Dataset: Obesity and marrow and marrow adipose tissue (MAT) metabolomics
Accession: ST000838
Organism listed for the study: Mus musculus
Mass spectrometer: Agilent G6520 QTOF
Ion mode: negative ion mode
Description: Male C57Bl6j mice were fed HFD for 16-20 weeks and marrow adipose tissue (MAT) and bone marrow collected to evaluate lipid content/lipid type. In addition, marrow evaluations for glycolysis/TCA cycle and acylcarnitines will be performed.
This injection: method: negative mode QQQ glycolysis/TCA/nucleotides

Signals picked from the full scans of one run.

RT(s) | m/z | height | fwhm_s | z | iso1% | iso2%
542 | 1020.600 | 1.2e3 | 18 | - | - | -
542 | 1112.549 | 1.2e3 | 20 | - | - | -
542 | 672.749 | 1.2e3 | 7 | - | - | -
542 | 640.791 | 1.2e3 | 20 | - | - | -
542 | 962.630 | 1.1e3 | 6 | - | - | -
542 | 171.029 | 1.1e3 | 19 | - | - | -
542 | 176.047 | 1.1e3 | 16 | - | - | -
542 | 614.985 | 1.1e3 | 14 | - | - | -
542 | 534.891 | 1.0e3 | 15 | - | - | -
543 | 845.642 | 1.3e3 | 21 | - | - | -
543 | 600.772 | 1.2e3 | 10 | - | - | -
543 | 772.706 | 1.2e3 | 23 | - | - | -
543 | 974.627 | 1.1e3 | 7 | - | - | -
543 | 552.779 | 1.1e3 | 7 | - | - | -
543 | 1114.542 | 1.0e3 | 16 | - | - | -
544 | 220.922 | 1.5e3 | 34 | - | - | -
544 | 704.755 | 1.3e3 | 10 | - | - | -
544 | 813.664 | 1.3e3 | 17 | - | - | -
544 | 476.858 | 1.2e3 | 24 | - | - | -
544 | 1194.547 | 1.1e3 | 10 | - | - | -
544 | 1044.590 | 1.0e3 | 13 | - | - | -
545 | 574.813 | 1.7e3 | 15 | - | - | -
545 | 844.649 | 1.7e3 | 11 | - | - | -
545 | 738.685 | 1.5e3 | 31 | - | - | -
545 | 936.637 | 1.4e3 | 55 | 1 | 67 | -
545 | 1088.573 | 1.2e3 | 9 | - | - | -
545 | 444.900 | 1.2e3 | 32 | - | - | -
545 | 823.651 | 1.1e3 | 11 | - | - | -
545 | 700.722 | 1.1e3 | 11 | - | - | -
546 | 846.639 | 2.2e3 | 47 | - | - | -
546 | 428.854 | 1.9e3 | 172 | - | - | -
546 | 542.825 | 1.4e3 | 13 | - | - | -
546 | 924.642 | 1.4e3 | 14 | - | - | -
546 | 119.035 | 1.3e3 | 50 | - | - | -
546 | 760.682 | 1.2e3 | 16 | - | - | -
547 | 896.634 | 1.5e3 | 38 | - | - | -
547 | 822.660 | 1.3e3 | 21 | - | - | -
547 | 96.923 | 1.2e3 | 46 | - | - | -
547 | 1008.589 | 1.1e3 | 10 | - | - | -
547 | 777.701 | 1.1e3 | 11 | - | - | -
